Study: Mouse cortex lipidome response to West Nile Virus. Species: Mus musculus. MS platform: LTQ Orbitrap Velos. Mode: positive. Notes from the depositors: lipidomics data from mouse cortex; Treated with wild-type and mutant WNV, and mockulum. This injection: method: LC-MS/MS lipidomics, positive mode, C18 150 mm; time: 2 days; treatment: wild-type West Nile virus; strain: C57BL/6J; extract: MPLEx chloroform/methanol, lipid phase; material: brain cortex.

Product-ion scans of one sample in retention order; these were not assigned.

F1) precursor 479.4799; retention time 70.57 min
n | Peak m/z | Abund [%]
--- | --- | ---
1 | 149.1228 | 2
2 | 265.2830 | 2
3 | 405.4202 | 24
4 | 406.4916 | 4
5 | 407.4531 | 6
6 | 425.4409 | 100
7 | 461.3465 | 4
8 | 462.4565 | 2

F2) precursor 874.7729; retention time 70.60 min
n | Peak m/z | Abund [%]
--- | --- | ---
1 | 270.2291 | 2
2 | 287.2648 | 8
3 | 288.1954 | 4
4 | 289.1591 | 3
5 | 551.5591 | 36
6 | 552.6128 | 100
7 | 553.5693 | 81
8 | 575.6329 | 33
9 | 577.6826 | 4
10 | 581.0073 | 3
11 | 599.6915 | 12
12 | 600.6549 | 22
13 | 601.6995 | 33
14 | 603.6918 | 16
15 | 617.4708 | 2
16 | 618.6476 | 3
17 | 839.7920 | 7
18 | 856.8231 | 6
19 | 857.8170 | 81
20 | 858.8718 | 2

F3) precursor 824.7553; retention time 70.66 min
n | Peak m/z | Abund [%]
--- | --- | ---
1 | 411.4169 | 3
2 | 512.4197 | 3
3 | 522.8337 | 3
4 | 523.5008 | 5
5 | 524.6237 | 22
6 | 525.6183 | 11
7 | 549.6135 | 10
8 | 550.5093 | 54
9 | 551.5105 | 66
10 | 552.5730 | 32
11 | 553.4785 | 31
12 | 554.1552 | 5
13 | 577.7214 | 3
14 | 578.7101 | 22
15 | 579.6443 | 14
16 | 644.6094 | 14
17 | 662.8011 | 4
18 | 683.6891 | 3
19 | 762.5435 | 3
20 | 806.6450 | 5
21 | 807.7859 | 21
22 | 824.7675 | 100

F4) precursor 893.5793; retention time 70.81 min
n | Peak m/z | Abund [%]
--- | --- | ---
1 | 425.1957 | 24
2 | 470.4985 | 14
3 | 527.4288 | 16
4 | 530.1456 | 19
5 | 565.6566 | 23
6 | 567.6655 | 30
7 | 608.6293 | 30
8 | 637.7428 | 28
9 | 651.9420 | 14
10 | 659.1746 | 23
11 | 709.6361 | 28
12 | 710.3884 | 14
13 | 752.6909 | 21
14 | 791.1764 | 21
15 | 805.8506 | 15
16 | 808.5347 | 40
17 | 813.5345 | 20
18 | 834.4406 | 15
19 | 840.7057 | 18
20 | 856.9313 | 35
21 | 860.7109 | 21
22 | 875.5286 | 100

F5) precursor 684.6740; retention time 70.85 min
n | Peak m/z | Abund [%]
--- | --- | ---
1 | 241.2100 | 22
2 | 242.2144 | 15
3 | 269.2652 | 39
4 | 270.2065 | 50
5 | 271.1918 | 28
6 | 284.3050 | 14
7 | 297.2866 | 26
8 | 298.2450 | 40
9 | 355.0307 | 19
10 | 424.4266 | 43
11 | 425.4306 | 33
12 | 429.1093 | 100
13 | 430.0959 | 34
14 | 451.5302 | 42
15 | 452.4695 | 83
16 | 453.5451 | 97
17 | 466.5563 | 26
18 | 467.5402 | 38
19 | 480.5267 | 46
20 | 481.5296 | 55
21 | 666.7387 | 31
22 | 667.6318 | 48

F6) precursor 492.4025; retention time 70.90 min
n | Peak m/z | Abund [%]
--- | --- | ---
1 | 158.9860 | 32
2 | 213.2105 | 25
3 | 308.1856 | 23
4 | 353.2619 | 74
5 | 419.4227 | 78
6 | 434.2552 | 59
7 | 435.2381 | 13
8 | 440.0154 | 49
9 | 457.3054 | 29
10 | 461.3274 | 52
11 | 474.2919 | 100
12 | 489.1708 | 28

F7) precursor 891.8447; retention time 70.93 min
n | Peak m/z | Abund [%]
--- | --- | ---
1 | 373.7016 | 23
2 | 494.3975 | 15
3 | 553.6370 | 29
4 | 560.8021 | 50
5 | 577.6932 | 33
6 | 621.6455 | 89
7 | 639.3596 | 75
8 | 645.6503 | 30
9 | 765.7094 | 26
10 | 848.9009 | 56
11 | 855.9142 | 32
12 | 872.0746 | 17
13 | 873.9573 | 100
14 | 881.1702 | 30

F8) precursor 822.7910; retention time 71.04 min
n | Peak m/z | Abund [%]
--- | --- | ---
1 | 95.0853 | 18
2 | 127.1633 | 11
3 | 165.9685 | 12
4 | 184.0725 | 50
5 | 239.1182 | 14
6 | 341.4067 | 12
7 | 428.1689 | 12
8 | 523.4688 | 14
9 | 549.4853 | 100
10 | 551.5035 | 54
11 | 653.2012 | 12
12 | 764.3391 | 15
13 | 767.7621 | 12

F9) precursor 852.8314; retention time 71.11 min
n | Peak m/z | Abund [%]
--- | --- | ---
1 | 260.1277 | 21
2 | 296.3324 | 9
3 | 409.9166 | 11
4 | 512.4629 | 17
5 | 513.4277 | 6
6 | 523.6872 | 7
7 | 576.6451 | 7
8 | 577.6091 | 10
9 | 642.4941 | 17
10 | 729.6426 | 8
11 | 738.6962 | 6
12 | 744.9291 | 10
13 | 770.6741 | 22
14 | 781.6500 | 27
15 | 797.4642 | 7
16 | 798.7949 | 42
17 | 816.8060 | 50
18 | 821.0309 | 18
19 | 826.2371 | 48
20 | 834.7504 | 100
21 | 835.4126 | 16

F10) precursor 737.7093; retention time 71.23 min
n | Peak m/z | Abund [%]
--- | --- | ---
1 | 145.9754 | 3
2 | 162.8866 | 2
3 | 184.0728 | 100
4 | 185.0763 | 31
5 | 186.0772 | 21
6 | 205.8246 | 2
7 | 218.7774 | 2
8 | 230.7444 | 3
9 | 286.8737 | 3
10 | 310.0688 | 2
11 | 315.8710 | 2
12 | 331.1938 | 2
13 | 331.9402 | 2
14 | 392.3766 | 2
15 | 426.1442 | 3
16 | 620.5438 | 3
17 | 644.7746 | 3
18 | 655.3943 | 3

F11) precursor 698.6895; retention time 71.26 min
n | Peak m/z | Abund [%]
--- | --- | ---
1 | 283.2156 | 48
2 | 284.2056 | 44
3 | 285.2903 | 23
4 | 297.2344 | 16
5 | 298.2720 | 15
6 | 311.2213 | 36
7 | 312.2442 | 53
8 | 313.3250 | 24
9 | 423.4171 | 20
10 | 424.4082 | 81
11 | 425.4245 | 59
12 | 438.4455 | 23
13 | 451.5088 | 24
14 | 452.4615 | 86
15 | 453.4581 | 100
16 | 466.6540 | 23
17 | 467.4455 | 20
18 | 480.5178 | 34
19 | 481.5775 | 33
20 | 680.6440 | 25
21 | 681.6143 | 27
22 | 698.6979 | 55

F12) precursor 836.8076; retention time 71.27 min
n | Peak m/z | Abund [%]
--- | --- | ---
1 | 227.2355 | 11
2 | 373.0239 | 35
3 | 407.3574 | 29
4 | 454.3308 | 19
5 | 536.6379 | 47
6 | 537.6921 | 56
7 | 552.4052 | 64
8 | 651.6814 | 20
9 | 656.5947 | 32
10 | 657.6965 | 31
11 | 674.7137 | 72
12 | 691.5360 | 21
13 | 777.7651 | 47
14 | 795.0707 | 27
15 | 803.9738 | 13
16 | 818.7378 | 100
17 | 830.8400 | 21

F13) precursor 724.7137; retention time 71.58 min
n | Peak m/z | Abund [%]
--- | --- | ---
1 | 311.2407 | 65
2 | 312.3281 | 44
3 | 325.2958 | 5
4 | 333.4138 | 5
5 | 339.9288 | 5
6 | 351.2813 | 23
7 | 361.2443 | 17
8 | 362.2316 | 25
9 | 364.2619 | 59
10 | 365.2250 | 40
11 | 451.4383 | 63
12 | 452.4673 | 100
13 | 627.5299 | 21
14 | 665.2369 | 4
15 | 667.4359 | 5
16 | 680.4846 | 5
17 | 682.5854 | 9
18 | 689.7889 | 18
19 | 707.0042 | 8
20 | 707.6721 | 28
21 | 708.4458 | 26
22 | 709.5472 | 3

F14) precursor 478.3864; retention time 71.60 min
n | Peak m/z | Abund [%]
--- | --- | ---
1 | 134.9890 | 27
2 | 138.0866 | 44
3 | 222.1533 | 21
4 | 235.1697 | 25
5 | 241.2785 | 35
6 | 253.0420 | 35
7 | 269.1966 | 35
8 | 287.1817 | 16
9 | 296.3475 | 17
10 | 316.2838 | 31
11 | 343.3663 | 26
12 | 353.2742 | 22
13 | 386.3582 | 40
14 | 394.4456 | 100
15 | 409.4296 | 34
16 | 423.6680 | 19
17 | 425.5176 | 27
18 | 436.7887 | 17
19 | 448.2831 | 19
20 | 450.6660 | 17
21 | 451.3721 | 22
22 | 461.6652 | 96

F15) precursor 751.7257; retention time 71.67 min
n | Peak m/z | Abund [%]
--- | --- | ---
1 | 171.0853 | 4
2 | 327.1920 | 3
3 | 361.2383 | 22
4 | 364.2804 | 61
5 | 389.4179 | 25
6 | 390.2949 | 3
7 | 391.1878 | 5
8 | 392.2966 | 100
9 | 458.2763 | 3
10 | 575.5850 | 2
11 | 584.7906 | 3
12 | 611.5989 | 6
13 | 617.6865 | 3
14 | 627.4578 | 6
15 | 654.7295 | 3
16 | 656.5724 | 3
17 | 693.6313 | 3
18 | 707.7142 | 3
19 | 709.5769 | 13
20 | 733.6849 | 5
21 | 734.5887 | 52
22 | 738.6167 | 5

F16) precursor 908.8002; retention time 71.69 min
n | Peak m/z | Abund [%]
--- | --- | ---
1 | 574.5292 | 8
2 | 579.6478 | 12
3 | 597.6271 | 7
4 | 599.6932 | 24
5 | 600.6069 | 9
6 | 601.5699 | 68
7 | 602.6449 | 27
8 | 623.5669 | 100
9 | 624.6669 | 81
10 | 625.6082 | 90
11 | 626.5822 | 66
12 | 627.6165 | 43
13 | 628.6674 | 17
14 | 651.6574 | 57
15 | 652.5580 | 55
16 | 783.0864 | 7
17 | 846.5338 | 7
18 | 890.5546 | 9

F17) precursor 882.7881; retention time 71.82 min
n | Peak m/z | Abund [%]
--- | --- | ---
1 | 386.4066 | 18
2 | 405.7504 | 27
3 | 433.4683 | 22
4 | 459.4388 | 26
5 | 461.5390 | 36
6 | 487.3634 | 30
7 | 507.4131 | 20
8 | 515.5347 | 24
9 | 575.6263 | 16
10 | 579.7052 | 20
11 | 599.7217 | 74
12 | 600.6008 | 38
13 | 602.6743 | 18
14 | 613.6128 | 34
15 | 625.6670 | 23
16 | 626.6660 | 16
17 | 627.9662 | 30
18 | 733.4346 | 24
19 | 824.0143 | 19
20 | 840.0454 | 19
21 | 865.0682 | 73
22 | 865.8704 | 100

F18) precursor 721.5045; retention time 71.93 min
n | Peak m/z | Abund [%]
--- | --- | ---
1 | 184.0555 | 76
2 | 195.1460 | 14
3 | 324.3730 | 31
4 | 335.3196 | 27
5 | 351.3334 | 36
6 | 353.1827 | 17
7 | 369.4254 | 16
8 | 370.3724 | 20
9 | 385.1933 | 15
10 | 422.4619 | 14
11 | 479.6690 | 16
12 | 580.5588 | 81
13 | 605.8367 | 16
14 | 606.7288 | 14
15 | 660.4315 | 16
16 | 661.7198 | 25
17 | 663.6111 | 14
18 | 665.4935 | 30
19 | 679.7710 | 25
20 | 703.7738 | 55
21 | 704.6819 | 59
22 | 705.5833 | 100

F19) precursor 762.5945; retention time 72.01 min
n | Peak m/z | Abund [%]
--- | --- | ---
1 | 183.9852 | 100
2 | 185.0290 | 7
3 | 186.0415 | 2
4 | 378.3640 | 2
5 | 621.6597 | 2
6 | 744.7385 | 2

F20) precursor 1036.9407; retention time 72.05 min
n | Peak m/z | Abund [%]
--- | --- | ---
1 | 423.3463 | 34
2 | 451.5127 | 82
3 | 465.4801 | 30
4 | 479.5381 | 100
5 | 493.5081 | 30
6 | 595.5383 | 81
7 | 609.7000 | 38
8 | 623.5884 | 92
9 | 651.5239 | 47
10 | 707.7584 | 25
11 | 763.7955 | 43
12 | 777.8107 | 45
13 | 791.8719 | 33
14 | 805.8428 | 40
15 | 819.8661 | 42
16 | 833.9403 | 26
17 | 847.8240 | 72
18 | 861.9127 | 65
19 | 876.0063 | 51
20 | 1018.3246 | 32
21 | 1019.3341 | 38
22 | 1020.1096 | 29

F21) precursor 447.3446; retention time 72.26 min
n | Peak m/z | Abund [%]
--- | --- | ---
1 | 141.1036 | 56
2 | 177.1689 | 2
3 | 207.1587 | 2
4 | 275.1439 | 2
5 | 289.1422 | 100
6 | 307.2255 | 15
7 | 387.4077 | 4
8 | 391.3720 | 3
9 | 412.2643 | 3
10 | 429.3748 | 24

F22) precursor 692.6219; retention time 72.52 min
n | Peak m/z | Abund [%]
--- | --- | ---
1 | 309.2635 | 7
2 | 369.4077 | 6
3 | 370.3954 | 35
4 | 371.3805 | 10
5 | 412.2433 | 6
6 | 435.4555 | 4
7 | 437.2494 | 7
8 | 504.6850 | 5
9 | 505.5251 | 6
10 | 551.4414 | 11
11 | 566.3331 | 6
12 | 567.4105 | 5
13 | 577.4757 | 6
14 | 619.4835 | 10
15 | 620.7583 | 11
16 | 632.7508 | 13
17 | 633.4820 | 7
18 | 634.3667 | 5
19 | 657.9030 | 9
20 | 674.6180 | 64
21 | 675.7178 | 100
22 | 676.4359 | 7

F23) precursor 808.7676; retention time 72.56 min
n | Peak m/z | Abund [%]
--- | --- | ---
1 | 184.1032 | 77
2 | 186.0768 | 7
3 | 342.8941 | 6
4 | 352.3602 | 9
5 | 371.1880 | 7
6 | 420.3719 | 9
7 | 427.3752 | 7
8 | 462.1307 | 7
9 | 472.7383 | 7
10 | 522.4668 | 10
11 | 526.5968 | 7
12 | 567.6603 | 6
13 | 611.6100 | 6
14 | 625.5783 | 23
15 | 628.7364 | 92
16 | 630.7819 | 8
17 | 646.7539 | 32
18 | 749.6478 | 100
19 | 765.4523 | 31
20 | 772.7559 | 8
21 | 790.4740 | 9
22 | 791.2614 | 16

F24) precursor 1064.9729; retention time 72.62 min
n | Peak m/z | Abund [%]
--- | --- | ---
1 | 395.2792 | 10
2 | 423.4874 | 20
3 | 479.5827 | 9
4 | 623.5011 | 14
5 | 679.7137 | 10
6 | 777.9027 | 13
7 | 805.7240 | 15
8 | 819.8049 | 13
9 | 827.8593 | 6
10 | 861.7377 | 9
11 | 875.8464 | 8
12 | 903.9382 | 7
13 | 976.9293 | 10
14 | 981.1047 | 7
15 | 991.6063 | 10
16 | 995.0233 | 7
17 | 1005.0537 | 9
18 | 1022.4204 | 13
19 | 1029.5648 | 6
20 | 1037.3579 | 10
21 | 1047.2164 | 100
22 | 1048.1896 | 17

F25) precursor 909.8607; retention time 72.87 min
n | Peak m/z | Abund [%]
--- | --- | ---
1 | 438.9234 | 13
2 | 550.6063 | 14
3 | 579.6344 | 36
4 | 580.7059 | 45
5 | 581.6897 | 68
6 | 582.5358 | 14
7 | 606.7546 | 73
8 | 607.6036 | 100
9 | 608.6221 | 59
10 | 609.7030 | 26
11 | 610.7196 | 21
12 | 635.7339 | 41
13 | 636.7377 | 22
14 | 649.7643 | 10
15 | 664.8960 | 12
16 | 769.8137 | 13
17 | 866.8314 | 9
18 | 890.8011 | 10
19 | 891.9694 | 52
20 | 893.1508 | 59
21 | 893.8676 | 9
22 | 908.3168 | 16

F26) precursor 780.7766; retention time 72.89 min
n | Peak m/z | Abund [%]
--- | --- | ---
1 | 264.2640 | 37
2 | 275.9573 | 4
3 | 386.3599 | 5
4 | 541.6912 | 15
5 | 543.8317 | 4
6 | 549.4867 | 7
7 | 599.6111 | 6
8 | 600.6433 | 3
9 | 601.6306 | 100
10 | 603.8541 | 6
11 | 639.8451 | 8
12 | 671.7603 | 15
13 | 722.5325 | 10
14 | 723.5514 | 77
15 | 736.2817 | 7
16 | 753.8628 | 8
17 | 763.8542 | 7
18 | 764.6389 | 24

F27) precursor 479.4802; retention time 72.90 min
n | Peak m/z | Abund [%]
--- | --- | ---
1 | 387.4084 | 5
2 | 425.4500 | 100
3 | 426.4943 | 5
4 | 461.3459 | 4

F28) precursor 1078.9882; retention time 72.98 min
n | Peak m/z | Abund [%]
--- | --- | ---
1 | 325.2717 | 17
2 | 409.2273 | 15
3 | 420.7030 | 15
4 | 479.5505 | 23
5 | 539.4432 | 19
6 | 693.5983 | 31
7 | 707.6332 | 14
8 | 721.6566 | 18
9 | 890.2516 | 15
10 | 939.2800 | 16
11 | 943.7635 | 21
12 | 1019.9271 | 57
13 | 1023.0441 | 49
14 | 1033.4176 | 16
15 | 1034.6974 | 21
16 | 1041.0819 | 22
17 | 1043.1560 | 17
18 | 1061.1758 | 100
19 | 1062.4391 | 43
20 | 1063.2559 | 16
21 | 1064.1593 | 40
22 | 1077.0118 | 17

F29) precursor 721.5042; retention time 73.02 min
n | Peak m/z | Abund [%]
--- | --- | ---
1 | 181.1328 | 67
2 | 307.3322 | 34
3 | 389.2874 | 19
4 | 408.4608 | 45
5 | 410.1844 | 23
6 | 464.2654 | 19
7 | 465.1670 | 15
8 | 473.5619 | 31
9 | 493.7068 | 13
10 | 499.6538 | 42
11 | 502.5472 | 13
12 | 532.4668 | 46
13 | 551.5961 | 41
14 | 587.6865 | 61
15 | 595.4523 | 31
16 | 661.2792 | 41
17 | 663.6869 | 57
18 | 679.5886 | 23
19 | 702.7802 | 41
20 | 703.6689 | 100
21 | 704.4399 | 22
22 | 705.6080 | 37

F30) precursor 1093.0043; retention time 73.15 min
n | Peak m/z | Abund [%]
--- | --- | ---
1 | 359.1861 | 12
2 | 474.3875 | 11
3 | 615.8485 | 18
4 | 665.7986 | 16
5 | 679.7429 | 15
6 | 721.8781 | 22
7 | 735.8586 | 32
8 | 750.2017 | 13
9 | 819.0643 | 14
10 | 819.9718 | 12
11 | 850.8807 | 13
12 | 862.0546 | 12
13 | 876.0553 | 21
14 | 889.9110 | 17
15 | 917.9370 | 18
16 | 995.2479 | 22
17 | 1046.5968 | 21
18 | 1047.3516 | 11
19 | 1055.2013 | 12
20 | 1063.1733 | 14
21 | 1065.4818 | 14
22 | 1075.1300 | 100

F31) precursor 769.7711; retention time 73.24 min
n | Peak m/z | Abund [%]
--- | --- | ---
1 | 114.8462 | 9
2 | 123.1176 | 10
3 | 263.1341 | 11
4 | 348.8963 | 10
5 | 354.2666 | 10
6 | 399.9948 | 100
7 | 402.2522 | 11
8 | 417.3893 | 11
9 | 491.9197 | 24
10 | 618.0082 | 11
11 | 628.5331 | 37
12 | 671.0385 | 11

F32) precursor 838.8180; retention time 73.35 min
n | Peak m/z | Abund [%]
--- | --- | ---
1 | 184.1256 | 65
2 | 450.0029 | 29
3 | 468.8536 | 16
4 | 572.4549 | 21
5 | 652.8999 | 18
6 | 653.6968 | 100
7 | 655.5459 | 26
8 | 658.8843 | 24
9 | 676.8169 | 14
10 | 697.7700 | 19
11 | 736.6517 | 18
12 | 740.8368 | 22
13 | 753.6837 | 38
14 | 761.7419 | 34
15 | 779.7295 | 48
16 | 780.4575 | 16
17 | 791.5724 | 35
18 | 797.9792 | 14
19 | 811.1298 | 15
20 | 812.4482 | 25
21 | 820.7119 | 93
22 | 821.8047 | 39

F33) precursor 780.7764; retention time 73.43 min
n | Peak m/z | Abund [%]
--- | --- | ---
1 | 271.1714 | 5
2 | 347.1046 | 16
3 | 392.3705 | 21
4 | 451.6509 | 100
5 | 465.5384 | 7
6 | 479.5659 | 73
7 | 493.5613 | 11
8 | 494.5319 | 8
9 | 497.6966 | 30
10 | 507.6507 | 58
11 | 521.8286 | 16
12 | 592.4347 | 10
13 | 634.7214 | 11
14 | 640.4912 | 5
15 | 721.4606 | 6
16 | 762.8197 | 7
17 | 763.6943 | 34
18 | 780.7732 | 79

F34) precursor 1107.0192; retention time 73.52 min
n | Peak m/z | Abund [%]
--- | --- | ---
1 | 325.3507 | 18
2 | 353.3613 | 17
3 | 373.0817 | 14
4 | 609.6310 | 44
5 | 623.9374 | 15
6 | 665.6354 | 23
7 | 735.7744 | 15
8 | 763.6163 | 17
9 | 913.8551 | 25
10 | 992.9021 | 19
11 | 1032.7546 | 38
12 | 1035.0157 | 25
13 | 1047.7218 | 100
14 | 1048.4706 | 19
15 | 1060.3450 | 16
16 | 1063.6118 | 60
17 | 1067.3097 | 21
18 | 1070.7046 | 14
19 | 1074.3911 | 18
20 | 1088.1576 | 17
21 | 1089.1702 | 58
22 | 1090.2465 | 15

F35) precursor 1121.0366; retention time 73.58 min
n | Peak m/z | Abund [%]
--- | --- | ---
1 | 451.4791 | 45
2 | 549.5826 | 28
3 | 582.4621 | 22
4 | 693.1469 | 30
5 | 707.7983 | 39
6 | 726.9540 | 38
7 | 763.5968 | 28
8 | 790.7847 | 37
9 | 805.9067 | 37
10 | 833.9213 | 22
11 | 852.9025 | 31
12 | 911.0715 | 32
13 | 976.9755 | 32
14 | 1033.9814 | 70
15 | 1046.2432 | 40
16 | 1060.6825 | 21
17 | 1075.0361 | 59
18 | 1077.1311 | 23
19 | 1084.7600 | 38
20 | 1093.2404 | 25
21 | 1103.2067 | 100
22 | 1104.1846 | 50

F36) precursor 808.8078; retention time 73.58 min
n | Peak m/z | Abund [%]
--- | --- | ---
1 | 105.1178 | 3
2 | 146.9823 | 4
3 | 184.0729 | 100
4 | 185.0762 | 14
5 | 245.3052 | 3
6 | 246.9814 | 3
7 | 264.2679 | 11
8 | 265.2718 | 5
9 | 298.9637 | 3
10 | 358.2682 | 3
11 | 403.8959 | 3
12 | 512.3541 | 3
13 | 516.8090 | 3
14 | 539.0569 | 4
15 | 546.3582 | 3
16 | 603.0710 | 3
17 | 637.7195 | 3
18 | 698.2990 | 4
19 | 808.8198 | 4

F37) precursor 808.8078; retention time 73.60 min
n | Peak m/z | Abund [%]
--- | --- | ---
1 | 183.9829 | 100
2 | 392.2011 | 21
3 | 435.4752 | 19
4 | 469.5078 | 13
5 | 617.8191 | 26
6 | 625.0376 | 13
7 | 628.6270 | 18
8 | 629.6847 | 61
9 | 631.8186 | 20
10 | 647.6302 | 22
11 | 665.7747 | 14
12 | 668.4506 | 14
13 | 674.8179 | 20
14 | 689.3241 | 23
15 | 711.7067 | 17
16 | 715.5992 | 14
17 | 750.5972 | 68
18 | 751.6141 | 44
19 | 753.7305 | 18
20 | 773.8352 | 46
21 | 791.6541 | 87
22 | 792.6709 | 42

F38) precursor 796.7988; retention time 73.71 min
n | Peak m/z | Abund [%]
--- | --- | ---
1 | 325.3805 | 3
2 | 354.4095 | 8
3 | 355.3124 | 6
4 | 368.2970 | 3
5 | 381.4182 | 4
6 | 382.3589 | 9
7 | 410.3968 | 6
8 | 424.5079 | 5
9 | 452.4965 | 6
10 | 453.4207 | 5
11 | 479.4953 | 3
12 | 480.4744 | 11
13 | 481.5247 | 10
14 | 509.5412 | 6
15 | 523.6132 | 5
16 | 616.6788 | 14
17 | 634.6661 | 7
18 | 655.6059 | 100
19 | 753.5823 | 12
20 | 778.7225 | 8
21 | 779.7229 | 12
22 | 796.8079 | 73

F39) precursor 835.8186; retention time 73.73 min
n | Peak m/z | Abund [%]
--- | --- | ---
1 | 124.9996 | 3
2 | 184.0728 | 100
3 | 185.0765 | 11

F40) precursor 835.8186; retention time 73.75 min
n | Peak m/z | Abund [%]
--- | --- | ---
1 | 184.0709 | 100
2 | 233.1954 | 8
3 | 453.2092 | 8
4 | 489.7500 | 7
5 | 533.5013 | 7
6 | 535.7724 | 7
7 | 543.5362 | 9
8 | 547.5087 | 9
9 | 581.2477 | 7
10 | 636.4740 | 14
11 | 648.0676 | 7
12 | 650.6785 | 11
13 | 652.5822 | 9
14 | 691.7833 | 7
15 | 711.7142 | 13
16 | 737.7233 | 8
17 | 747.6160 | 9
18 | 761.5914 | 13
19 | 776.6646 | 26
20 | 793.6265 | 11
21 | 818.0968 | 43
22 | 818.8733 | 19

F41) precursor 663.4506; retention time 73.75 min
n | Peak m/z | Abund [%]
--- | --- | ---
1 | 383.1392 | 12
2 | 439.2022 | 50
3 | 495.2643 | 100
4 | 551.3277 | 13

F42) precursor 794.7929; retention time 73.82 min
n | Peak m/z | Abund [%]
--- | --- | ---
1 | 297.3154 | 17
2 | 325.3584 | 41
3 | 326.2165 | 19
4 | 353.3817 | 56
5 | 354.3676 | 62
6 | 368.4109 | 17
7 | 381.4638 | 14
8 | 382.3858 | 31
9 | 438.5147 | 13
10 | 451.5229 | 33
11 | 479.5510 | 69
12 | 480.5774 | 100
13 | 493.5641 | 15
14 | 494.5825 | 30
15 | 507.5666 | 64
16 | 522.6508 | 24
17 | 535.5331 | 23
18 | 536.6965 | 21
19 | 615.6531 | 21
20 | 617.7239 | 12
21 | 654.6177 | 59
22 | 777.9473 | 25

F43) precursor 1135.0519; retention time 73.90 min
n | Peak m/z | Abund [%]
--- | --- | ---
1 | 325.3647 | 17
2 | 416.4482 | 10
3 | 460.1308 | 13
4 | 534.4651 | 9
5 | 750.3940 | 34
6 | 765.8708 | 18
7 | 791.7075 | 10
8 | 805.9004 | 15
9 | 889.9326 | 13
10 | 903.8373 | 16
11 | 1013.8282 | 33
12 | 1061.3593 | 39
13 | 1075.6648 | 30
14 | 1078.5297 | 22
15 | 1083.1641 | 16
16 | 1084.3259 | 19
17 | 1085.2649 | 13
18 | 1087.2035 | 71
19 | 1087.9989 | 22
20 | 1090.4305 | 37
21 | 1096.4327 | 32
22 | 1117.1842 | 100

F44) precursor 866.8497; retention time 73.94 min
n | Peak m/z | Abund [%]
--- | --- | ---
1 | 184.0247 | 9
2 | 249.0960 | 3
3 | 251.0171 | 4
4 | 373.3649 | 3
5 | 592.5207 | 5
6 | 597.4379 | 5
7 | 680.5695 | 5
8 | 683.4805 | 62
9 | 721.3837 | 3
10 | 746.2379 | 5
11 | 782.6276 | 7
12 | 785.6434 | 3
13 | 806.9849 | 29
14 | 807.6035 | 22
15 | 808.6582 | 8
16 | 828.2073 | 4
17 | 835.4976 | 3
18 | 836.8206 | 4
19 | 848.4393 | 9
20 | 849.9839 | 13
21 | 857.9688 | 4
22 | 866.8582 | 100

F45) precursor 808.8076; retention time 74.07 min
n | Peak m/z | Abund [%]
--- | --- | ---
1 | 184.1211 | 45
2 | 311.3488 | 43
3 | 339.4195 | 26
4 | 367.3202 | 67
5 | 381.3536 | 35
6 | 395.3480 | 37
7 | 451.5143 | 100
8 | 479.5755 | 74
9 | 493.5047 | 21
10 | 507.6020 | 41
11 | 521.6245 | 50
12 | 535.3773 | 36
13 | 623.5560 | 22
14 | 625.6038 | 21
15 | 628.7877 | 26
16 | 635.4738 | 20
17 | 646.6872 | 47
18 | 706.8236 | 18
19 | 710.4467 | 17
20 | 734.6146 | 26
21 | 749.7246 | 78
22 | 790.1432 | 38

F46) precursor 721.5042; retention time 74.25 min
n | Peak m/z | Abund [%]
--- | --- | ---
1 | 106.8504 | 3
2 | 125.0004 | 3
3 | 184.0728 | 100
4 | 185.0774 | 9
5 | 333.8310 | 3
6 | 465.1269 | 3
7 | 539.0530 | 3

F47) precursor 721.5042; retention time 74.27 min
n | Peak m/z | Abund [%]
--- | --- | ---
1 | 184.0358 | 45
2 | 369.1957 | 17
3 | 438.1422 | 21
4 | 517.4042 | 13
5 | 531.4454 | 14
6 | 569.3563 | 26
7 | 577.3772 | 12
8 | 604.6398 | 13
9 | 617.4381 | 18
10 | 619.4780 | 18
11 | 622.8071 | 16
12 | 623.7779 | 15
13 | 643.7543 | 12
14 | 647.3986 | 21
15 | 657.6992 | 15
16 | 661.5187 | 22
17 | 663.5042 | 11
18 | 685.4487 | 22
19 | 696.8395 | 22
20 | 697.9442 | 28
21 | 702.6489 | 36
22 | 703.7350 | 100

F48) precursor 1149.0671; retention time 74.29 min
n | Peak m/z | Abund [%]
--- | --- | ---
1 | 552.8303 | 16
2 | 791.6503 | 10
3 | 844.9817 | 9
4 | 867.6532 | 19
5 | 892.7423 | 23
6 | 960.6366 | 16
7 | 976.7600 | 30
8 | 1001.0728 | 23
9 | 1009.6548 | 24
10 | 1060.0775 | 22
11 | 1075.2102 | 29
12 | 1089.1503 | 45
13 | 1103.2483 | 28
14 | 1105.2565 | 23
15 | 1106.2776 | 51
16 | 1107.4230 | 18
17 | 1115.3331 | 12
18 | 1120.9940 | 41
19 | 1122.4053 | 27
20 | 1130.6259 | 100
21 | 1131.2515 | 99
22 | 1147.2667 | 9

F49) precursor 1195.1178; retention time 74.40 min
n | Peak m/z | Abund [%]
--- | --- | ---
1 | 519.4431 | 24
2 | 555.2186 | 20
3 | 707.5802 | 19
4 | 851.7288 | 18
5 | 854.4939 | 18
6 | 880.8478 | 15
7 | 1021.1140 | 19
8 | 1024.1686 | 28
9 | 1090.0305 | 31
10 | 1134.6083 | 36
11 | 1135.8308 | 15
12 | 1137.1211 | 15
13 | 1145.3458 | 29
14 | 1148.0013 | 15
15 | 1154.9930 | 19
16 | 1162.2432 | 25
17 | 1163.4285 | 18
18 | 1164.7147 | 38
19 | 1176.5574 | 29
20 | 1177.3640 | 53
21 | 1178.1691 | 100
22 | 1179.0764 | 35

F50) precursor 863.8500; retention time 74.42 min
n | Peak m/z | Abund [%]
--- | --- | ---
1 | 379.3486 | 12
2 | 424.7014 | 27
3 | 475.5629 | 12
4 | 489.5468 | 15
5 | 536.7870 | 13
6 | 559.2455 | 12
7 | 614.1984 | 14
8 | 657.7278 | 12
9 | 678.5430 | 39
10 | 687.4001 | 27
11 | 697.6959 | 18
12 | 708.4956 | 21
13 | 719.7058 | 14
14 | 722.6949 | 18
15 | 753.7144 | 13
16 | 776.6958 | 54
17 | 803.5614 | 28
18 | 805.8237 | 42
19 | 827.2728 | 13
20 | 845.8018 | 100
21 | 846.8456 | 40
22 | 850.3701 | 25

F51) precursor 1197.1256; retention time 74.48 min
n | Peak m/z | Abund [%]
--- | --- | ---
1 | 462.6622 | 16
2 | 696.8143 | 18
3 | 764.7690 | 16
4 | 797.6836 | 16
5 | 811.9613 | 23
6 | 842.7787 | 33
7 | 897.9519 | 20
8 | 924.1763 | 22
9 | 934.4723 | 20
10 | 941.8154 | 24
11 | 1004.3076 | 29
12 | 1051.9487 | 16
13 | 1093.2961 | 15
14 | 1112.0625 | 25
15 | 1148.4497 | 17
16 | 1151.2941 | 21
17 | 1154.2200 | 22
18 | 1161.2939 | 32
19 | 1166.2450 | 16
20 | 1179.6830 | 100
21 | 1180.3120 | 94
22 | 1187.5696 | 17

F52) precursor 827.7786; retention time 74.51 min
n | Peak m/z | Abund [%]
--- | --- | ---
1 | 809.7979 | 100

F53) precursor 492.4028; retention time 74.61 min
n | Peak m/z | Abund [%]
--- | --- | ---
1 | 289.1587 | 2
2 | 393.3622 | 2
3 | 429.1651 | 3
4 | 432.4261 | 7
5 | 434.2153 | 7
6 | 446.4358 | 6
7 | 447.3636 | 100
8 | 456.4769 | 3
9 | 458.3478 | 4
10 | 474.4235 | 19
11 | 475.3477 | 18

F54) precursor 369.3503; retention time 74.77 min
n | Peak m/z | Abund [%]
--- | --- | ---
1 | 135.0475 | 50
2 | 147.0922 | 43
3 | 149.1286 | 30
4 | 161.1213 | 47
5 | 175.1091 | 26
6 | 189.1093 | 46
7 | 203.1488 | 55
8 | 205.2518 | 26
9 | 215.2252 | 32
10 | 219.1885 | 28
11 | 229.1612 | 28
12 | 233.1792 | 59
13 | 243.1481 | 100
14 | 247.2549 | 25
15 | 257.2221 | 59
16 | 259.2390 | 50
17 | 273.3246 | 33
18 | 287.2990 | 59
19 | 313.3003 | 29
20 | 327.1105 | 38
21 | 351.3259 | 47
22 | 369.3557 | 69

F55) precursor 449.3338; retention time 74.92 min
n | Peak m/z | Abund [%]
--- | --- | ---
1 | 141.1823 | 12
2 | 143.1684 | 12
3 | 149.0461 | 4
4 | 165.0558 | 4
5 | 189.2262 | 7
6 | 241.0896 | 4
7 | 289.2620 | 12
8 | 290.2375 | 21
9 | 291.2221 | 30
10 | 307.2234 | 6
11 | 347.2144 | 5
12 | 365.2130 | 5
13 | 375.8045 | 4
14 | 389.3167 | 11
15 | 391.2332 | 12
16 | 403.4370 | 7
17 | 408.4622 | 7
18 | 413.3480 | 6
19 | 430.8539 | 5
20 | 431.4992 | 100
21 | 432.4092 | 19
22 | 440.8369 | 7

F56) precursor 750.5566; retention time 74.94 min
n | Peak m/z | Abund [%]
--- | --- | ---
1 | 361.3301 | 24
2 | 364.3606 | 67
3 | 365.2837 | 35
4 | 386.2244 | 27
5 | 390.3584 | 89
6 | 392.4141 | 14
7 | 609.5953 | 65
8 | 620.6016 | 11
9 | 651.4818 | 11
10 | 652.7362 | 15
11 | 665.2225 | 13
12 | 689.6421 | 28
13 | 690.6459 | 27
14 | 691.4351 | 12
15 | 692.7543 | 12
16 | 705.8804 | 19
17 | 706.5352 | 14
18 | 707.5381 | 56
19 | 709.4025 | 18
20 | 729.6152 | 16
21 | 731.5216 | 18
22 | 732.5787 | 100

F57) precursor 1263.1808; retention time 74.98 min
n | Peak m/z | Abund [%]
--- | --- | ---
1 | 529.6902 | 17
2 | 666.0433 | 11
3 | 688.6432 | 10
4 | 817.9534 | 7
5 | 979.9315 | 9
6 | 1011.5575 | 24
7 | 1054.1742 | 16
8 | 1181.6407 | 20
9 | 1188.6891 | 22
10 | 1191.2803 | 10
11 | 1194.8062 | 15
12 | 1204.3381 | 14
13 | 1206.5092 | 12
14 | 1208.2148 | 29
15 | 1214.4187 | 22
16 | 1216.5150 | 17
17 | 1218.8143 | 56
18 | 1244.4545 | 48
19 | 1245.4742 | 19
20 | 1246.3000 | 100
21 | 1253.4674 | 14
22 | 1260.1929 | 23

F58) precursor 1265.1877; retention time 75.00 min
n | Peak m/z | Abund [%]
--- | --- | ---
1 | 327.3499 | 5
2 | 491.7102 | 6
3 | 548.4917 | 5
4 | 642.6490 | 6
5 | 670.6217 | 5
6 | 682.7408 | 10
7 | 700.6896 | 7
8 | 887.8806 | 9
9 | 894.0402 | 6
10 | 902.6807 | 6
11 | 1030.1555 | 5
12 | 1056.5024 | 8
13 | 1091.0554 | 6
14 | 1098.2194 | 6
15 | 1165.0503 | 6
16 | 1166.2987 | 8
17 | 1205.9192 | 13
18 | 1229.9425 | 9
19 | 1246.3494 | 21
20 | 1247.2626 | 11
21 | 1248.3414 | 100
22 | 1255.6470 | 9

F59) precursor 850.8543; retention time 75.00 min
n | Peak m/z | Abund [%]
--- | --- | ---
1 | 195.0477 | 87
2 | 210.1335 | 78
3 | 214.0116 | 100
4 | 281.9423 | 82
5 | 391.3719 | 88
6 | 469.9428 | 94
7 | 568.1631 | 87
8 | 681.9337 | 89
9 | 692.1421 | 74
10 | 734.3635 | 97
11 | 796.9766 | 81

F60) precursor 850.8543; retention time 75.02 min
n | Peak m/z | Abund [%]
--- | --- | ---
1 | 353.3271 | 35
2 | 381.3626 | 26
3 | 410.4838 | 27
4 | 466.5420 | 21
5 | 493.5835 | 38
6 | 494.6681 | 33
7 | 508.5619 | 85
8 | 522.5576 | 38
9 | 535.6110 | 30
10 | 536.6130 | 100
11 | 550.7491 | 23
12 | 551.6007 | 26
13 | 552.5814 | 74
14 | 578.6090 | 33
15 | 763.6523 | 25
16 | 777.8302 | 25
17 | 791.8644 | 25
18 | 792.7709 | 30
19 | 793.5393 | 39
20 | 833.9741 | 92
21 | 834.7992 | 30
22 | 835.7281 | 25
